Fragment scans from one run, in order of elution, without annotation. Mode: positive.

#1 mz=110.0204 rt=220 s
87.0049; 999
96.0092; 623
98.0093; 127
98.9464; 108
99.0128; 363

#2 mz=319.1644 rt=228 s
148.0743; 455
166.0851; 999
167.0882; 130
175.1101; 108
176.0762; 250
194.0818; 841
195.0828; 232
232.1188; 111
246.1177; 105
258.1252; 176
268.1297; 136
273.1571; 362
291.1706; 142
297.1152; 102
299.1400; 114
301.1517; 634
302.1024; 105
302.1540; 195
302.9120; 102
308.9174; 105
317.1791; 121
319.1624; 903

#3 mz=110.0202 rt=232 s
77.9992; 245
86.0086; 280
87.0063; 678
93.0209; 196
96.0107; 999
96.0808; 112
97.0105; 168
99.0115; 803
99.9466; 154
105.0083; 245
108.0257; 342

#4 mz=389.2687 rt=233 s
89.0638; 123
120.0952; 102
121.0645; 113
123.0764; 127
156.1062; 151
157.0996; 98
160.0909; 98
171.1136; 109
187.1489; 113
195.1469; 144
197.1328; 165
230.9354; 130
245.1521; 120
302.0374; 123
317.9973; 130
318.3228; 102
329.0484; 123
347.0972; 102
353.2411; 362
371.2556; 999
387.2327; 317
389.2654; 830

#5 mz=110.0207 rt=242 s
87.0054; 935
88.0095; 276
95.0064; 319
96.0098; 999
98.0151; 383
99.0132; 882

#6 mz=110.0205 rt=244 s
85.9965; 164
87.0049; 999
95.0331; 164
96.0092; 725
98.0135; 82
104.0353; 171

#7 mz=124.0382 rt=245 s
99.9467; 67
101.9266; 35
113.9540; 38
124.0391; 999

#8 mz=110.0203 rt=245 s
87.0054; 840
95.0062; 310
96.0105; 999
99.0124; 292
99.9476; 230

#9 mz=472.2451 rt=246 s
120.0822; 126
124.0797; 275
168.0651; 343
180.0999; 999
181.1073; 141
182.1075; 137
220.1001; 130
253.0908; 130
300.1589; 122
303.1697; 442
345.1390; 198
347.1585; 427
394.1059; 149
397.2319; 141
431.1440; 149
433.2555; 149
451.1683; 229
452.1633; 206
455.1441; 126
469.8794; 149
470.2271; 130
472.2424; 942

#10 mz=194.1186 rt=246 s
93.0711; 100
109.1024; 80
134.8850; 50
134.9472; 93
135.0493; 303
148.9931; 107
160.9117; 60
164.9815; 67
172.9801; 70
194.1175; 999

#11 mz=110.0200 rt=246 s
77.0027; 288
87.0061; 999
90.9024; 121
95.0118; 325
96.0097; 553
98.0140; 235
98.9732; 166
99.0146; 409

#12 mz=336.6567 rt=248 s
94.0540; 97
110.0590; 171
124.0761; 97
126.0939; 136
127.0918; 111
209.0559; 139
218.9488; 108
219.0529; 94
221.0880; 97
225.9302; 108
283.1159; 101
289.2145; 160
299.1096; 129
302.1636; 150
303.1722; 104
315.1356; 205
316.1461; 244
317.1960; 143
320.8891; 101
324.1441; 494
325.1503; 999
326.1537; 146

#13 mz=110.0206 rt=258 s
77.9997; 252
81.0331; 211
87.0060; 828
96.0103; 999
99.0144; 487
110.0187; 195

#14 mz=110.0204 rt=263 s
78.0009; 217
80.0077; 311
82.9802; 179
87.0048; 999
93.0185; 151
97.0073; 254
99.0152; 452
99.9489; 302
105.0113; 349

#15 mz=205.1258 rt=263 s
121.0309; 70
145.0367; 91
149.1269; 107
152.0562; 153
155.0173; 103
163.0211; 120
163.9623; 91
164.0299; 161
175.9774; 70
181.9932; 120
182.9759; 87
187.1129; 231
195.1750; 87
203.1802; 83
205.1251; 999

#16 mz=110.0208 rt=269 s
78.0007; 206
87.0063; 999
87.0776; 323
96.0091; 742
97.0068; 220
99.0140; 433
100.9854; 250
105.0134; 206
107.0183; 176

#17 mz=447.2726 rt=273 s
120.0807; 67
195.0325; 62
270.1934; 69
278.2006; 71
289.1838; 65
290.8711; 67
339.1442; 62
339.2375; 76
351.1806; 98
367.2641; 74
379.1251; 62
385.2086; 80
391.2291; 78
394.1581; 74
395.3061; 100
403.2088; 78
411.2385; 62
424.3084; 69
429.2742; 125
431.3175; 114
445.2603; 165
447.2732; 999

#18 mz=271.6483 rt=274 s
98.9767; 134
121.1049; 115
154.0637; 115
159.0729; 101
159.1097; 109
160.2010; 120
163.1441; 90
164.0781; 158
178.1018; 109
183.0699; 112
187.1102; 156
196.1143; 210
205.1153; 237
205.7818; 98
217.1204; 227
221.1108; 104
231.1182; 93
239.8359; 134
249.1337; 169
252.9702; 109
260.1402; 999
269.1449; 453

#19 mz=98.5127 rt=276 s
78.0008; 509
87.0049; 999
96.0083; 400
97.0108; 690

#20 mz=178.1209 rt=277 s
97.9922; 51
119.0473; 116
148.0383; 84
159.1124; 53
167.0220; 43
178.1229; 999

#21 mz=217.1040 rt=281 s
113.9608; 100
115.0373; 132
126.0192; 100
130.9988; 44
145.0447; 80
146.9958; 80
150.0170; 84
158.1298; 68
158.9965; 116
161.0614; 108
171.0048; 92
172.0931; 120
173.9764; 108
177.0045; 156
184.0143; 124
186.1133; 64
192.9772; 84
195.0218; 213
212.8830; 72
214.0109; 92
215.0803; 84
217.1035; 999

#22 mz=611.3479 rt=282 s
95.0721; 49
138.0869; 52
180.1006; 999
191.0875; 61
275.1528; 49
303.1638; 197
305.1844; 254
328.1365; 45
349.1943; 60
363.1040; 45
388.1389; 45
426.1470; 68
448.1263; 55
448.2570; 47
470.2576; 49
474.0677; 57
540.6852; 55
563.2471; 47
608.8369; 52
609.2838; 113
609.3188; 170
611.3466; 142

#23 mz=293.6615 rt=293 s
125.0294; 181
139.1101; 125
143.0585; 194
178.0762; 138
181.0863; 155
184.0947; 129
186.0910; 194
201.0432; 134
214.1111; 301
223.1190; 551
232.1245; 551
239.1550; 181
241.1310; 289
253.9597; 159
261.8640; 159
262.1288; 276
265.2324; 168
271.1491; 999
273.8716; 185
282.1622; 185
288.2854; 164
292.1553; 215

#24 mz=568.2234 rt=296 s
170.1049; 87
171.1213; 78
183.9535; 76
249.1629; 72
303.1319; 74
371.1599; 76
393.1859; 89
394.2175; 132
411.2224; 659
429.2332; 134
430.2387; 106
447.2415; 202
457.1519; 85
465.2394; 143
491.1710; 139
509.1716; 82
526.4990; 100
527.1992; 726
528.2119; 104
529.1931; 124
545.2074; 999
546.2134; 108

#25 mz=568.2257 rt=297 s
212.1349; 143
257.8935; 156
393.2120; 225
395.2009; 164
405.0706; 173
411.2213; 394
412.2048; 160
429.2394; 173
447.2477; 234
465.2598; 151
470.3096; 138
476.3005; 143
487.3023; 177
491.1732; 195
494.2979; 147
509.1945; 186
517.1805; 156
522.2344; 160
526.5041; 221
527.2003; 999
528.2090; 138
545.2101; 791

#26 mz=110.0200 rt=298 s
82.9975; 280
87.0049; 417
96.0102; 999
99.0122; 746
99.9389; 157
100.0138; 178
107.0207; 185

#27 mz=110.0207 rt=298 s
77.0086; 241
87.0042; 999
96.0132; 475
97.0096; 241
98.0184; 255
99.0131; 214
99.9472; 103

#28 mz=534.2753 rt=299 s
133.1005; 49
205.0547; 49
209.1289; 51
298.0790; 46
323.1330; 46
385.2237; 46
391.2162; 59
393.2092; 153
411.2198; 235
412.2240; 139
429.2332; 228
440.5162; 50
447.2424; 321
448.2456; 140
465.2513; 448
483.2607; 890
484.2617; 263
493.2463; 119
511.2592; 999
512.2617; 176
513.2646; 54
531.3541; 107

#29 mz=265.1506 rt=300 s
107.0846; 113
143.0561; 101
144.0544; 116
145.0961; 142
147.1222; 136
159.1155; 122
161.1334; 169
166.0711; 110
169.0691; 125
196.0921; 160
203.1008; 205
204.1028; 116
206.1074; 157
215.1207; 302
220.0728; 101
224.1245; 735
225.1232; 113
233.0911; 166
233.1283; 113
247.0917; 107
254.1454; 593
263.1469; 999

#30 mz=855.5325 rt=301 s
173.0797; 58
355.2673; 96
401.0422; 57
411.2232; 71
429.2292; 121
445.2482; 63
447.2407; 203
447.2669; 160
448.2542; 63
457.2758; 60
465.2489; 447
466.2516; 103
483.2629; 619
484.2603; 143
565.2577; 66
634.3364; 60
681.6989; 58
694.3144; 68
767.0098; 61
843.9163; 80
853.2367; 71
855.5283; 999

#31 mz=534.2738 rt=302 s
120.0862; 181
131.0008; 151
149.1307; 122
156.0717; 192
173.1279; 122
239.0622; 118
241.1912; 129
292.9657; 114
310.1585; 118
342.1563; 111
362.2379; 203
429.2372; 225
430.2471; 155
436.8293; 118
447.2494; 177
452.2006; 118
465.2464; 288
466.2528; 129
483.2626; 803
511.2543; 999
519.4987; 159
524.2336; 118

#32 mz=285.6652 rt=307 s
81.0712; 126
95.0848; 101
133.1022; 107
159.1138; 116
184.0956; 91
196.0965; 114
199.1496; 89
203.1013; 116
206.1164; 466
215.1198; 536
224.1251; 778
225.1277; 126
233.1299; 993
234.1341; 159
242.1341; 999
245.1404; 105
251.1398; 766
254.1462; 145
260.1441; 287
272.1544; 270
274.1547; 295
283.1639; 196

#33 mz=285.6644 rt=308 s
81.0676; 139
147.0788; 200
154.0805; 151
159.1167; 200
160.0845; 126
175.0089; 196
177.0784; 155
196.0968; 139
197.1012; 139
206.1164; 408
215.1181; 461
224.1236; 999
233.1249; 498
241.0902; 155
242.1342; 204
245.1360; 363
251.1368; 489
254.1458; 498
260.1509; 179
265.1572; 159
272.1577; 420
274.1518; 208

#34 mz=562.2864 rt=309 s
92.0526; 157
171.1160; 131
289.1398; 160
319.2473; 314
320.1966; 128
337.2471; 208
338.2684; 150
414.3406; 190
428.2054; 153
428.3009; 999
429.2962; 131
446.3087; 642
447.3100; 179
464.2804; 135
464.3233; 806
465.3203; 372
482.2889; 160
482.3320; 689
518.0487; 146
521.3265; 131
544.4446; 142
560.3017; 139

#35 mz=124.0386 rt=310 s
123.0535; 602
124.0387; 999
124.0623; 93
124.0861; 252

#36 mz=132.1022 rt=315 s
86.0974; 999
101.0007; 86
118.9978; 46
122.0186; 79
132.1040; 851

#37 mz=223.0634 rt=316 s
91.0556; 200
95.0751; 220
97.9664; 200
130.9958; 133
131.9554; 87
139.1115; 140
145.0658; 160
146.9767; 186
149.1323; 133
182.9557; 186
190.9989; 353
192.9993; 113
198.9750; 100
200.0371; 80
207.0303; 320
209.0161; 366
213.0432; 160
221.1114; 127
223.0647; 999

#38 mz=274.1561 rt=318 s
85.0632; 110
115.8476; 135
119.0829; 188
162.1382; 121
177.1549; 114
193.0389; 231
214.1120; 121
215.1216; 199
224.1248; 779
226.1059; 110
233.0736; 117
233.1286; 558
239.1793; 114
241.1276; 366
242.1311; 132
244.1217; 121
245.1467; 199
250.1324; 999
260.1416; 149
263.1465; 188
263.1675; 153
272.1475; 153

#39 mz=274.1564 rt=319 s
85.0672; 296
159.1171; 219
160.1971; 206
176.0752; 171
191.1096; 219
197.1084; 274
206.1241; 189
214.1248; 154
215.1189; 154
216.1192; 253
217.1102; 154
223.1114; 180
224.1216; 999
235.0659; 159
238.1309; 154
251.1325; 176
254.1457; 163
260.1468; 257
262.8843; 184
263.1515; 664
269.1904; 240
272.1566; 373

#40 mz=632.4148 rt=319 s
133.0989; 20
146.1068; 21
147.1205; 19
337.2515; 25
355.2636; 112
373.2764; 49
391.2752; 23
410.2611; 28
411.2171; 40
429.2310; 151
430.2292; 25
446.2847; 57
447.2434; 269
448.2510; 73
465.2564; 92
605.3973; 71
605.9009; 53
606.4083; 22
614.4050; 26
614.9055; 26
623.9191; 24
632.4147; 999

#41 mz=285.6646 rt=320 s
135.1152; 62
161.1321; 72
166.0822; 59
183.0898; 59
187.0921; 66
199.1012; 57
205.1125; 57
206.0847; 65
206.1134; 184
215.1202; 504
224.1254; 999
225.1266; 67
233.1284; 675
242.1337; 376
245.1380; 103
251.1408; 70
254.1431; 384
260.1461; 184
262.8709; 57
263.1491; 700
272.1560; 437
274.1543; 162

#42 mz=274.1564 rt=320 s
113.9602; 328
131.9752; 377
135.0826; 162
155.0643; 191
195.1379; 215
206.1175; 191
208.0814; 166
215.1188; 553
219.0750; 181
224.0715; 171
224.1250; 999
233.1288; 318
235.1007; 171
242.1362; 328
245.1408; 299
251.1416; 186
254.1444; 176
261.1204; 186
262.8526; 201
263.1488; 700
272.1542; 867
272.2583; 162

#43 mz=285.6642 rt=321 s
85.0666; 139
133.1023; 96
179.1431; 105
193.0595; 96
196.0928; 131
200.1144; 97
203.0989; 150
205.1158; 143
206.1134; 164
215.1193; 634
216.1203; 107
224.1247; 999
226.1207; 112
233.1301; 676
242.1337; 389
245.1364; 126
251.1423; 112
254.1463; 591
260.1450; 226
263.1506; 965
272.1564; 338
274.1575; 253

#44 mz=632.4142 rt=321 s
119.0829; 61
247.1685; 45
256.2023; 56
321.0336; 47
355.2605; 152
356.2556; 49
373.2736; 135
374.2986; 70
424.7336; 43
429.2306; 134
430.2279; 65
437.7814; 72
445.2929; 46
447.2406; 254
448.2477; 55
465.2555; 143
489.0815; 50
551.2881; 57
605.3907; 102
623.4070; 47
630.8878; 68
632.4151; 999

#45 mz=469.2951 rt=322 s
159.1153; 111
245.1469; 60
355.2567; 163
356.2726; 111
410.2607; 87
411.2203; 88
419.2651; 131
419.7735; 56
429.2333; 479
431.2744; 124
437.2760; 691
437.7755; 267
438.2785; 147
446.2792; 999
446.7754; 398
447.2446; 818
448.2415; 70
448.7816; 140
449.2665; 63
457.7867; 136
465.2542; 228
466.2539; 124

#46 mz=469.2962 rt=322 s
337.1919; 109
337.2520; 114
355.2695; 318
356.2731; 107
373.2747; 206
408.1589; 128
428.2912; 142
428.4184; 138
429.2400; 290
431.2838; 150
433.2382; 95
437.2743; 712
437.7720; 240
445.2976; 95
446.2809; 999
446.7797; 780
447.2419; 482
448.2429; 104
448.7857; 164
449.2862; 116
458.2888; 121
465.2426; 299

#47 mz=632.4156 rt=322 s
138.0649; 129
177.0379; 133
178.1362; 218
289.1584; 191
311.1486; 138
355.2554; 178
356.2755; 182
409.2097; 133
428.2155; 133
431.1636; 173
447.2402; 209
479.7453; 133
499.5488; 164
509.1393; 160
523.2903; 146
533.1268; 186
555.7196; 182
596.8935; 151
605.3934; 200
606.8607; 169
614.9009; 213
632.4172; 999

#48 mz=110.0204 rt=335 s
86.0087; 175
87.0048; 999
96.0098; 729
99.0133; 216
100.0125; 115

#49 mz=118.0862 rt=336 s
98.0191; 57
118.0854; 999

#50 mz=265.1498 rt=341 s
83.0872; 146
119.0863; 193
151.0467; 250
154.1196; 135
185.0470; 219
207.1115; 255
215.1187; 297
218.0986; 135
219.0713; 135
224.1245; 999
225.1321; 146
232.1263; 182
233.1278; 931
235.1070; 182
242.1388; 656
243.1400; 156
245.1126; 161
249.0410; 166
254.1461; 640
255.1169; 265
259.1299; 146
261.1154; 135

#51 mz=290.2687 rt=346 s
80.9460; 65
118.0819; 56
140.0109; 46
141.0937; 98
164.0534; 53
184.0700; 112
190.0456; 74
190.9695; 58
198.8580; 39
203.9334; 53
219.0238; 65
223.1406; 72
224.1264; 63
234.1368; 74
242.2467; 137
248.0767; 84
256.0800; 42
268.1025; 53
271.1368; 49
278.1532; 63
279.7205; 81
290.2703; 999

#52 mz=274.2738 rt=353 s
88.0754; 127
131.0019; 101
147.1151; 153
182.0340; 94
183.0852; 138
189.0425; 97
211.9715; 90
218.1201; 105
224.0391; 116
227.0403; 75
229.0125; 105
233.1201; 97
245.0083; 161
256.2700; 67
257.2618; 52
274.2769; 999

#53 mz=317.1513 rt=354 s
81.0678; 80
120.0822; 118
124.0720; 80
139.0986; 90
180.1031; 999
181.1029; 111
187.0557; 80
200.0562; 97
201.0799; 118
210.0495; 83
216.1260; 159
222.0468; 183
224.0603; 200
240.0540; 218
242.1623; 83
259.1768; 104
272.9582; 80
278.9756; 114
279.2291; 104
303.1747; 93
306.1870; 90
317.1525; 142

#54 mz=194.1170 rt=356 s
112.0379; 60
125.0914; 91
130.9969; 63
135.0426; 163
136.0441; 68
137.0632; 74
171.9837; 74
175.0333; 51
183.0782; 94
194.1153; 999

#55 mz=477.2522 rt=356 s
82.9472; 70
102.0526; 74
173.0810; 59
257.1807; 80
316.1445; 74
326.1445; 59
328.1164; 59
335.1909; 163
335.2451; 70
353.1922; 81
364.6565; 63
381.1859; 65
395.2226; 104
413.2405; 117
415.2358; 59
431.2500; 222
446.3090; 63
449.2540; 999
450.2570; 178
451.2665; 92
462.5258; 72
467.2674; 65

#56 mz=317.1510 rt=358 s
83.0469; 58
109.0984; 60
137.0587; 60
138.0645; 71
146.9708; 71
150.0681; 69
154.0188; 67
161.1293; 67
168.1036; 60
180.1016; 999
181.1043; 84
189.1219; 60
206.0474; 69
222.9462; 77
250.2579; 58
280.2643; 219
282.9203; 58
298.2673; 75
299.2440; 69
300.2738; 64
303.1713; 84
309.1807; 82

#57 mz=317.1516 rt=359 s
89.0597; 116
124.0774; 212
149.0145; 116
174.8996; 164
175.1504; 135
180.1016; 999
181.1045; 212
197.0896; 150
197.1923; 135
202.9524; 164
225.0409; 116
241.1026; 159
242.0755; 212
249.2434; 125
250.2492; 256
252.8815; 130
255.0554; 217
256.9904; 140
278.1589; 159
280.2674; 290
289.1060; 116
303.1731; 246

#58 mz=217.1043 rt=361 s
133.9263; 85
134.9656; 85
135.9655; 56
155.1029; 88
171.9482; 94
173.9887; 69
174.9781; 69
179.1096; 116
193.0034; 88
194.9858; 53
210.9787; 53
211.0109; 81
217.1051; 999

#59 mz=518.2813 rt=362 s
95.0870; 48
144.0849; 57
199.1474; 52
257.1299; 46
386.8692; 48
395.2291; 143
396.2403; 53
413.2347; 738
414.2415; 127
431.2424; 462
432.2524; 135
449.2581; 538
450.2587; 307
465.2487; 68
467.2646; 431
468.2677; 94
477.2430; 89
485.2649; 55
493.2546; 68
495.2621; 999
496.2676; 126
513.2924; 78

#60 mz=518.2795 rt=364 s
142.0793; 110
201.1620; 97
287.1335; 97
343.9094; 93
355.3222; 117
373.1574; 137
395.2325; 226
413.2338; 236
418.1677; 100
430.2540; 107
431.2449; 403
434.1277; 93
450.2631; 156
458.1448; 93
467.2681; 146
473.2397; 87
476.0865; 93
494.7054; 103
495.2711; 999
496.2689; 233
498.9956; 90
516.2913; 87

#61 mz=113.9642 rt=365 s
90.9424; 93
100.9449; 73
113.9634; 999

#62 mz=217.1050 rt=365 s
116.9803; 72
133.9269; 85
134.8823; 75
134.9934; 91
147.0224; 72
148.9991; 88
149.0165; 125
156.0662; 75
157.0932; 60
164.9849; 63
165.0508; 153
176.9702; 78
177.1060; 81
193.0090; 81
193.1356; 91
195.0379; 69
200.9869; 72
201.0636; 100
207.1359; 106
211.0147; 66
212.9329; 94
217.1047; 999

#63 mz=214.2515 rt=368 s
90.9052; 67
128.9793; 85
131.9337; 108
132.9568; 185
140.9635; 85
142.9523; 108
143.9960; 189
149.9406; 149
150.9677; 194
169.9480; 54
175.0443; 99
191.9725; 72
194.0119; 126
214.2509; 999

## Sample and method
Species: Mus musculus
Instrument: maXis
This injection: health: NASH, obesity, HCC; treatment: high-fat diet; antibiotics: none; method: reverse phase C18, ESI positive, maXis Impact HD; material: feces; strain: C57Bl/6; genotype: wild type; time: 11 months; extract: ethanol-water (9:1)
Data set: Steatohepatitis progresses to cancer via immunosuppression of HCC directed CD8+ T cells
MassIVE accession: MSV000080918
